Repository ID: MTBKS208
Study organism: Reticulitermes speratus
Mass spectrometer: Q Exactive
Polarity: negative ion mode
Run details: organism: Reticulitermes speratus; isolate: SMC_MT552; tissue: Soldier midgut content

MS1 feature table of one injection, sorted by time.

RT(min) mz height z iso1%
34.99 902.5203 3.6e4 - -
34.99 221.9461 1.9e4 - -
34.99 416.8458 1.6e4 - -
34.99 227.8937 1.6e4 - -
35.02 770.5318 3.4e4 - -
35.02 252.9963 2.9e4 - -
35.02 1050.5243 2.7e4 - -
35.02 391.8870 2.1e4 - -
35.02 1066.5006 1.9e4 - -
35.02 368.0049 1.9e4 - -
35.06 1045.5142 2.5e4 - -
35.06 271.9212 1.7e4 - -
35.06 344.9783 1.5e4 - -
35.10 624.5194 3.6e4 - -
35.10 772.5918 2.4e4 - -
35.10 739.5364 2.4e4 - -
35.10 660.7078 2.4e4 - -
35.10 342.1173 1.8e4 - -
35.14 353.8954 2.2e4 - -
35.14 755.5095 1.9e4 - -
35.18 772.5489 3.4e4 - -
35.18 348.8586 1.8e4 - -
35.18 344.8768 1.8e4 - -
35.22 830.5061 2.0e4 - -
35.22 412.8637 1.7e4 - -
35.22 472.8345 1.6e4 - -
35.22 333.8943 1.3e4 - -
35.22 336.9303 1.3e4 - -
35.26 814.4955 3.9e4 1 55
35.26 914.4681 3.8e4 - -
35.26 790.4540 2.4e4 - -
35.26 878.4964 2.0e4 - -
35.26 355.1008 1.9e4 - -
35.26 272.9672 1.9e4 - -
35.26 459.8384 1.8e4 - -
35.26 850.5028 1.7e4 - -
35.26 248.9090 1.6e4 - -
35.26 258.9589 1.5e4 - -
35.26 295.0432 1.5e4 - -
35.26 304.9390 1.4e4 - -
35.26 260.9319 1.3e4 - -
35.29 494.8257 2.3e4 - -
35.29 361.8889 2.3e4 - -
35.29 440.8868 2.2e4 - -
35.29 808.5631 1.9e4 - -
35.29 358.9207 1.9e4 - -
35.29 268.0069 1.7e4 - -
35.32 794.5322 3.3e4 1 64
35.32 557.8323 2.2e4 - -
35.32 226.9655 2.1e4 - -
35.32 521.2128 2.0e4 - -
35.32 504.8018 1.8e4 - -
35.32 253.9601 1.5e4 - -
35.32 253.9185 1.5e4 - -
35.32 369.8596 1.3e4 - -
35.36 902.5528 2.9e4 - -
35.36 462.8783 2.2e4 - -
35.36 683.5481 1.8e4 - -
35.36 364.8691 1.7e4 - -
35.39 449.8451 1.9e4 - -
35.44 280.9826 2.8e4 - -
35.47 1001.4510 3.6e4 - -
35.51 232.9310 3.4e4 - -
35.54 698.9094 2.3e4 - -
35.57 818.4698 3.7e4 - -
35.65 896.4932 3.9e4 - -
35.69 309.8560 1.8e4 - -
35.69 504.0777 1.7e4 - -
35.73 306.8588 2.7e4 - -
35.73 442.8821 1.6e4 - -
35.77 886.5773 3.9e4 1 74
35.77 849.5845 3.8e4 - -
35.77 257.9190 3.5e4 - -
35.77 271.9212 2.0e4 - -
35.77 428.8381 1.7e4 - -
35.77 673.5635 1.7e4 - -
35.77 248.8998 1.5e4 - -
35.80 475.9859 1.6e4 - -
35.84 902.5523 2.6e4 - -
35.84 869.5999 2.3e4 1 58
35.84 342.1172 2.0e4 - -
35.84 252.9963 1.6e4 - -
35.84 258.9828 1.6e4 - -
35.84 829.5074 1.5e4 - -
35.87 798.5252 3.9e4 - -
35.87 257.9542 2.5e4 - -
35.87 482.8106 1.7e4 - -
35.87 385.0557 1.4e4 - -
35.90 322.8862 2.1e4 - -
35.90 342.9471 1.3e4 - -
35.93 401.9251 1.5e4 - -
35.93 305.9173 1.4e4 - -
35.97 799.5303 1.7e4 - -
35.97 407.8611 1.6e4 - -
35.97 324.8817 1.4e4 - -
35.97 300.9020 1.3e4 - -
36.00 715.5757 3.4e4 1 43
36.00 686.5679 2.3e4 - -
36.00 562.8135 2.2e4 - -
36.00 643.5253 1.8e4 - -
36.00 343.0452 1.4e4 - -
36.00 597.5292 1.3e4 - -
36.00 317.8800 1.3e4 - -
36.04 616.5070 2.2e4 - -
36.04 646.5181 1.7e4 - -
36.04 294.9533 1.7e4 - -
36.07 524.8483 2.5e4 - -
36.07 608.8105 1.6e4 - -
36.10 500.8436 2.4e4 - -
36.10 375.8775 1.8e4 - -
36.10 283.9293 1.5e4 - -
36.10 286.8649 1.5e4 - -
36.10 294.8849 1.4e4 - -
36.13 484.8696 2.4e4 - -
36.13 439.8876 1.5e4 - -
36.13 308.9606 1.4e4 - -
36.13 238.9313 1.3e4 - -
36.16 456.8623 3.9e4 - -
36.16 372.9014 3.8e4 - -
36.16 714.5428 2.2e4 - -
36.16 598.4966 2.2e4 - -
36.16 856.6073 2.1e4 1 57
36.16 427.8561 1.9e4 - -
36.16 384.8630 1.8e4 - -
36.16 446.9043 1.7e4 - -
36.16 523.8489 1.5e4 - -
36.20 462.8791 3.3e4 - -
36.20 409.8674 2.1e4 - -
36.20 601.7939 1.5e4 - -
36.20 272.9673 1.5e4 - -
36.20 496.8256 1.3e4 - -
36.23 439.4150 3.2e4 - -
36.23 630.8014 1.8e4 - -
36.23 468.8230 1.5e4 - -
36.23 369.8701 1.3e4 - -
36.23 592.8359 1.3e4 - -
36.27 860.4980 1.7e4 - -
36.30 882.4860 2.0e4 - -
36.30 598.5412 1.3e4 - -
36.34 768.5159 3.4e4 1 47
36.34 784.4898 2.8e4 1 51
36.34 438.9178 1.7e4 - -
36.34 578.7884 1.3e4 - -
36.37 400.9086 1.9e4 - -
36.37 420.9851 1.4e4 - -
36.40 798.6099 2.5e4 - -
36.40 264.8833 1.5e4 - -
36.40 802.5594 1.3e4 - -
36.43 323.9000 3.1e4 - -
36.43 540.8226 2.3e4 - -
36.43 391.8873 2.2e4 - -
36.43 539.8234 2.1e4 - -
36.43 530.8654 1.7e4 - -
36.43 338.8668 1.5e4 - -
36.43 316.8758 1.4e4 - -
36.46 504.8018 3.5e4 - -
36.46 440.9237 3.1e4 - -
36.46 482.8112 3.1e4 - -
36.46 399.8536 2.8e4 - -
36.46 283.9100 2.7e4 - -
36.46 440.7912 2.2e4 - -
36.46 429.8762 2.1e4 - -
36.46 324.9989 2.0e4 - -
36.46 451.8676 2.0e4 - -
36.46 488.8273 1.9e4 - -
36.46 445.8495 1.9e4 - -
36.46 254.9055 1.8e4 - -
36.46 374.0255 1.7e4 - -
36.46 359.8698 1.7e4 - -
36.46 520.7757 1.6e4 - -
36.46 363.9545 1.6e4 - -
36.46 448.8305 1.6e4 - -
36.46 533.8064 1.6e4 - -
36.46 229.9368 1.5e4 - -
36.46 270.8910 1.5e4 - -
36.46 231.8709 1.3e4 - -
36.51 286.9698 3.1e4 - -
36.51 824.5415 1.4e4 - -
36.51 614.8271 1.3e4 - -
36.55 495.8440 1.4e4 - -
36.58 516.8172 1.8e4 - -
36.58 454.8918 1.4e4 - -
36.58 891.5974 1.4e4 - -
36.58 411.8821 1.3e4 - -
36.61 584.8050 1.4e4 - -
36.61 327.8768 1.3e4 - -
36.61 563.1276 1.3e4 - -
36.64 440.8875 2.5e4 - -
36.64 270.9003 1.4e4 - -
36.64 273.8930 1.3e4 - -
36.67 834.5048 3.7e4 - -
36.67 433.8712 2.7e4 - -
36.67 508.8728 2.0e4 - -
36.67 354.9568 1.7e4 - -
36.67 442.8820 1.5e4 - -
36.70 640.5516 3.1e4 - -
36.70 521.2131 1.8e4 - -
36.74 949.6464 3.1e4 - -
36.74 703.2614 1.4e4 - -
36.74 861.3899 1.3e4 - -
36.78 968.5823 3.9e4 - -
36.78 876.6326 3.5e4 - -
36.78 1000.5281 2.8e4 - -
36.78 700.5835 2.4e4 - -
36.78 452.2930 1.6e4 - -
36.78 977.5402 1.5e4 - -
36.85 890.5610 3.1e4 - -
36.88 975.6602 3.2e4 - -
36.88 858.6226 2.3e4 - -
36.88 1023.5340 1.9e4 - -
36.92 236.9292 3.9e4 - -
36.92 275.8793 3.8e4 - -
36.92 346.9943 3.6e4 - -
36.92 266.9682 3.5e4 - -
36.92 508.2072 3.4e4 - -
36.92 371.0045 3.3e4 - -
36.92 227.8938 3.2e4 - -
36.92 856.5023 3.2e4 - -
36.92 307.8559 3.1e4 - -
36.92 488.8276 2.8e4 - -
36.92 233.9464 2.5e4 - -
36.92 440.9238 2.5e4 - -
36.92 859.6248 2.2e4 - -
36.92 440.7910 2.2e4 - -
36.92 894.4698 2.1e4 - -
36.92 253.9184 2.1e4 - -
36.92 309.8561 2.1e4 - -
36.92 237.9298 1.9e4 - -
36.92 424.8179 1.9e4 - -
36.92 393.8926 1.7e4 - -
36.92 317.8799 1.6e4 - -
36.92 307.9369 1.4e4 - -
36.92 221.9463 1.3e4 - -
36.95 449.8459 3.2e4 - -
36.95 370.9307 2.0e4 - -
36.95 275.9062 1.9e4 - -
36.95 336.9305 1.5e4 - -
36.95 291.8833 1.4e4 - -
36.99 718.5388 3.9e4 - -
36.99 882.5161 2.8e4 - -
36.99 407.8613 1.6e4 - -
37.03 400.8364 1.5e4 - -
37.03 262.9115 1.5e4 - -
37.03 438.9176 1.3e4 - -
37.06 271.9214 1.7e4 - -
37.13 715.5474 3.6e4 - -
37.13 786.5211 3.0e4 - -
37.13 302.9434 1.6e4 - -
37.13 458.8587 1.4e4 - -
37.16 325.9062 1.9e4 - -
37.16 698.9097 1.7e4 - -
37.16 411.9527 1.4e4 - -
37.20 369.8599 1.7e4 - -
37.20 331.9323 1.6e4 - -
37.20 276.8902 1.4e4 - -
37.20 315.0499 1.3e4 - -
37.23 229.8738 3.3e4 - -
37.23 379.9356 2.7e4 - -
37.23 453.8214 1.5e4 - -
37.23 272.9674 1.4e4 - -
37.23 315.8332 1.3e4 - -
37.27 935.4828 3.1e4 - -
37.27 480.9892 2.5e4 - -
37.27 265.8506 1.8e4 - -
37.27 373.9787 1.8e4 - -
37.27 716.5542 1.3e4 - -
37.31 789.5480 1.7e4 - -
37.35 289.8854 3.7e4 - -
37.35 388.8751 3.1e4 - -
37.35 341.8800 2.3e4 - -
37.38 416.8459 2.5e4 - -
37.38 846.6224 2.5e4 - -
37.38 348.8589 2.3e4 - -
37.38 572.7899 1.5e4 - -
37.38 393.8933 1.5e4 - -
37.42 521.8096 1.5e4 - -
37.42 424.8182 1.4e4 - -
37.45 467.8408 1.8e4 - -
37.45 369.8701 1.7e4 - -
37.45 333.8942 1.6e4 - -
37.45 426.9082 1.6e4 - -
37.45 445.8504 1.6e4 - -
37.45 490.2854 1.3e4 - -
37.48 563.1273 1.7e4 - -
37.55 707.5282 2.3e4 - -
37.55 732.5549 1.8e4 - -
37.55 305.9173 1.3e4 - -
37.55 422.8277 1.3e4 - -
37.58 508.8732 1.9e4 - -
37.58 454.8923 1.8e4 - -
37.61 614.8278 1.6e4 - -
37.61 437.8578 1.4e4 - -
37.61 452.8500 1.3e4 - -
37.61 547.1539 1.3e4 - -
37.65 752.5604 1.4e4 - -
37.65 434.1645 1.4e4 - -
37.68 320.8861 3.8e4 - -
37.68 307.8556 3.6e4 - -
37.68 540.8231 2.4e4 - -
37.68 533.8064 2.1e4 - -
37.68 488.8273 1.7e4 - -
37.71 557.8328 3.9e4 - -
37.71 846.6221 3.7e4 1 60
37.71 654.5672 2.9e4 - -
37.71 655.5714 2.3e4 - -
37.71 467.7847 1.4e4 - -
37.71 553.7418 1.4e4 - -
37.73 608.8107 2.0e4 - -
37.73 275.9064 2.0e4 - -
37.73 612.5571 1.8e4 - -
37.73 723.5347 1.6e4 - -
37.73 354.9571 1.6e4 - -
37.77 529.8012 1.5e4 - -
37.80 826.5579 2.7e4 - -
37.80 792.6121 2.3e4 - -
37.80 842.5322 1.4e4 - -
37.83 226.9656 2.2e4 - -
37.83 445.8322 1.4e4 - -
37.83 266.9684 1.3e4 - -
37.83 262.9115 1.3e4 - -
37.86 740.5597 2.2e4 - -
37.86 375.8775 1.9e4 - -
37.86 601.7944 1.6e4 - -
37.93 300.9020 1.6e4 - -
37.93 370.9309 1.6e4 - -
37.96 270.9004 1.4e4 - -
37.96 729.5630 1.4e4 - -
37.99 328.9032 2.5e4 - -
37.99 304.9389 1.4e4 - -
37.99 230.9555 1.3e4 - -
38.01 437.8462 1.4e4 - -
38.01 703.2613 1.4e4 - -
38.04 443.8316 1.6e4 - -
38.06 524.8486 2.8e4 - -
38.06 530.8654 2.2e4 - -
38.06 356.9213 1.8e4 - -
38.06 630.8018 1.6e4 - -
38.06 563.1277 1.4e4 - -
38.09 742.5755 2.1e4 - -
38.09 555.7978 1.7e4 - -
38.15 446.9046 2.1e4 - -
38.15 585.8197 1.5e4 - -
38.23 858.5172 1.9e4 - -
38.23 864.5354 1.4e4 - -
38.26 880.5090 2.3e4 - -
38.29 353.8957 2.2e4 - -
38.29 578.7875 1.7e4 - -
38.32 562.8141 3.0e4 - -
38.32 523.8490 1.4e4 - -
38.35 539.8235 2.2e4 - -
38.35 308.9606 1.9e4 - -
38.35 273.8930 1.4e4 - -
38.35 558.7985 1.3e4 - -
38.38 467.4460 2.8e4 - -
38.38 257.9591 1.4e4 - -
38.41 430.8853 1.6e4 - -
38.41 754.5746 1.5e4 - -
38.44 861.3907 1.5e4 - -
38.47 814.5352 3.6e4 - -
38.51 778.5754 1.6e4 - -
38.57 260.9321 1.8e4 - -
38.64 860.6387 3.9e4 1 51
38.64 316.9476 2.8e4 - -
38.64 257.9932 1.5e4 - -
38.64 343.8943 1.4e4 - -
38.67 338.8667 2.4e4 - -
38.67 408.8944 1.4e4 - -
38.70 683.5272 3.9e4 1 38
38.73 521.2135 1.7e4 - -
38.73 552.8574 1.3e4 - -
38.76 484.8698 3.0e4 - -
38.76 321.9040 1.9e4 - -
38.76 232.9144 1.9e4 - -
38.76 592.8361 1.6e4 - -
38.80 742.5763 1.8e4 - -
38.86 517.8324 2.5e4 - -
38.86 536.8112 1.5e4 - -
38.86 458.8588 1.4e4 - -
38.93 241.9461 1.3e4 - -
38.93 317.8802 1.3e4 - -
38.96 480.8512 1.5e4 - -
38.96 437.8459 1.5e4 - -
38.99 425.8415 2.5e4 - -
38.99 474.8360 1.7e4 - -
38.99 264.8833 1.5e4 - -
38.99 437.8582 1.4e4 - -
38.99 343.0450 1.3e4 - -
39.02 475.8124 2.2e4 - -
39.02 391.8874 1.6e4 - -
39.06 763.6081 2.1e4 - -
39.16 468.8959 1.4e4 - -
39.19 440.8878 3.2e4 - -
39.19 789.6245 1.5e4 1 67
39.22 384.8629 2.5e4 - -
39.22 248.9092 1.8e4 - -
39.22 584.8053 1.5e4 - -
39.27 307.9371 1.6e4 - -
39.31 348.8589 1.5e4 - -
39.33 286.8648 1.9e4 - -
39.33 409.0361 1.3e4 - -
